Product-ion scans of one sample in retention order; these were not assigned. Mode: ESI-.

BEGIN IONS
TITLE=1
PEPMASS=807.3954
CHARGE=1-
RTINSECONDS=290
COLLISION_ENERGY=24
158.975 47
246.179 40
265.149 999
265.177 59
266.153 69
365.074 49
463.450 46
END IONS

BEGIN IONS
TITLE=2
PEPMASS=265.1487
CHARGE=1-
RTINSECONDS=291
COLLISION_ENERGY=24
96.959 141
265.148 999
END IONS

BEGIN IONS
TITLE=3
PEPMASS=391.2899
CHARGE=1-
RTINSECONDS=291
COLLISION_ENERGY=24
59.012 999
92.072 93
92.077 114
104.026 65
265.148 119
280.792 78
371.737 75
END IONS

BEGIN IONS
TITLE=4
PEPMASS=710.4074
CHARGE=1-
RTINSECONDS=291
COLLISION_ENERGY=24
92.075 138
173.813 65
254.268 57
265.149 999
266.151 122
271.095 61
341.929 58
399.079 57
673.820 64
END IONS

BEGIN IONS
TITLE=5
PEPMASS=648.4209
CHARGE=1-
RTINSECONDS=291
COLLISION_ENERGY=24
68.916 65
92.072 106
92.077 104
112.123 75
179.894 69
261.014 86
265.148 999
266.153 161
494.678 81
534.946 85
612.590 91
END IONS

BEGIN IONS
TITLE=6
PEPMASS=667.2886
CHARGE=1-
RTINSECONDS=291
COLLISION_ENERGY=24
92.076 239
123.007 169
149.913 172
207.252 154
265.148 999
296.682 178
490.345 186
END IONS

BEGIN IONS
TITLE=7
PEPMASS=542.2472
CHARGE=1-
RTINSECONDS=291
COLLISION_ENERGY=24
93.979 263
115.919 305
121.027 260
137.998 225
158.975 260
185.993 245
199.224 231
265.149 999
428.087 226
495.203 260
536.353 253
END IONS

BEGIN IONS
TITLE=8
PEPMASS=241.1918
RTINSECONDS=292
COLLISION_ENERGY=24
59.012 999
61.987 474
85.907 410
94.925 386
116.927 467
END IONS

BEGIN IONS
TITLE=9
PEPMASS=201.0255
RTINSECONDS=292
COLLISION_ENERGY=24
59.013 999
61.987 40
99.924 87
116.928 74
157.035 118
199.170 244
201.025 235
END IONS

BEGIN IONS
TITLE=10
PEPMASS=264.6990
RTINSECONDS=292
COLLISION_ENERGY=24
96.959 999
END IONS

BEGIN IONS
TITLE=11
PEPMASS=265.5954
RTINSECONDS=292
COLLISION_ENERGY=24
79.957 44
96.959 999
END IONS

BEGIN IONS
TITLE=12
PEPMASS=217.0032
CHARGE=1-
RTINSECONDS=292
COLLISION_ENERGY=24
59.013 999
61.987 48
171.885 147
174.992 499
215.010 54
217.003 417
END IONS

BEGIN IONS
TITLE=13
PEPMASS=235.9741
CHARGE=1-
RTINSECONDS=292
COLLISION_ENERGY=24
59.013 999
191.984 47
END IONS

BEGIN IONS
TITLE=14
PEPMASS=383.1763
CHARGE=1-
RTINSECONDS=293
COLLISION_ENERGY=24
50.013 160
59.012 999
68.970 200
80.115 194
219.955 245
294.968 241
297.155 614
END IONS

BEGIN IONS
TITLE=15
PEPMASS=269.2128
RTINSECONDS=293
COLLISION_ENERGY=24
59.012 115
98.955 222
267.145 999
269.214 287
END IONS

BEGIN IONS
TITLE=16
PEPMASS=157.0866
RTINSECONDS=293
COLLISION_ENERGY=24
57.033 58
57.974 67
59.012 176
92.075 50
98.938 73
99.925 63
100.933 339
111.080 63
113.096 105
113.925 204
114.934 62
115.920 999
116.928 52
139.076 56
157.086 504
END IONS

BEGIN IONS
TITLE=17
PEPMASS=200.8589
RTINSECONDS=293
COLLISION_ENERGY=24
59.013 999
99.924 49
116.927 180
157.035 117
159.893 44
199.134 115
199.170 428
200.858 209
END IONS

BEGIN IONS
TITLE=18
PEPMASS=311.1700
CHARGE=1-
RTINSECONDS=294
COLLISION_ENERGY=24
59.012 115
63.904 90
103.127 105
129.957 104
309.153 230
311.170 999
END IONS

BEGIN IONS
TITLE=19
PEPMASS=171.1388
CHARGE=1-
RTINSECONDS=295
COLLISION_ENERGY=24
50.067 53
69.948 68
73.885 64
83.024 80
89.023 132
92.073 65
127.075 85
127.112 288
171.138 999
END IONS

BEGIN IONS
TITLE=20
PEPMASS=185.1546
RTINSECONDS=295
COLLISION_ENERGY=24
139.112 99
141.091 93
141.128 94
149.877 81
159.014 158
183.004 104
185.154 999
END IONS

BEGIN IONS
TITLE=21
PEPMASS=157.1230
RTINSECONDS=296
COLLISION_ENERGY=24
54.946 29
57.974 47
59.012 136
61.987 46
94.048 36
100.933 118
113.096 97
113.925 146
115.920 635
116.927 53
132.148 38
139.076 37
157.123 999
END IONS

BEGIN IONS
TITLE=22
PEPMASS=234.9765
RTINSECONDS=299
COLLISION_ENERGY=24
59.013 999
191.984 85
207.952 49
END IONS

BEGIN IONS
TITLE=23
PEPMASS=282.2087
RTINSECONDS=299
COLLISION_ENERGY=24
51.030 312
97.016 361
165.138 380
239.201 544
251.284 349
282.208 999
END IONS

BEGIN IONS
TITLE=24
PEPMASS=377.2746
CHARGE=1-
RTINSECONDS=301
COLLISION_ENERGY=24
57.956 886
75.682 743
112.141 783
132.267 848
150.408 800
283.521 999
END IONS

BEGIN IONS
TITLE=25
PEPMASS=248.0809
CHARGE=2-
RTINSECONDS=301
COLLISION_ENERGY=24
55.360 116
58.304 131
60.929 114
72.824 134
106.875 160
141.018 151
248.080 999
307.668 137
END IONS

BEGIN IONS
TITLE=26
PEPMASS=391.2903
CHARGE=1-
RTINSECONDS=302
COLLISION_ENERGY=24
59.013 999
99.867 59
136.844 62
199.954 71
218.856 66
312.977 67
END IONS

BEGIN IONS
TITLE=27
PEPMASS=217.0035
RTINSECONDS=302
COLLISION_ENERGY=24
59.013 999
116.927 41
149.117 41
174.992 573
199.850 46
215.010 63
217.003 536
END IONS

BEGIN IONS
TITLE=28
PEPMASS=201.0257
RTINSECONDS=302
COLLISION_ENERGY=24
59.013 999
116.928 163
157.035 99
159.015 48
199.134 125
199.170 306
201.025 243
END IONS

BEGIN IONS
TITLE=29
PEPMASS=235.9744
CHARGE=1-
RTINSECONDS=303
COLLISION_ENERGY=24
59.013 999
191.984 63
END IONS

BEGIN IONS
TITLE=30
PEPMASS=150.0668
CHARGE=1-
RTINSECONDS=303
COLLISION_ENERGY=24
65.013 999
65.997 848
81.905 391
92.024 572
118.899 627
136.016 653
END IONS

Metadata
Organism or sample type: Homo sapiens
Mass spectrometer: Thermo Q Exactive Orbitrap
Sample: genotype: IFITM3 overexpression; strain: THP1; material: cultured cells; group: THP1 Oe-IFITM3; chromatography: Reversed phase; ACQUITY UPLC HSS T3 (150 x 2.1mm,1.8um)
Dataset: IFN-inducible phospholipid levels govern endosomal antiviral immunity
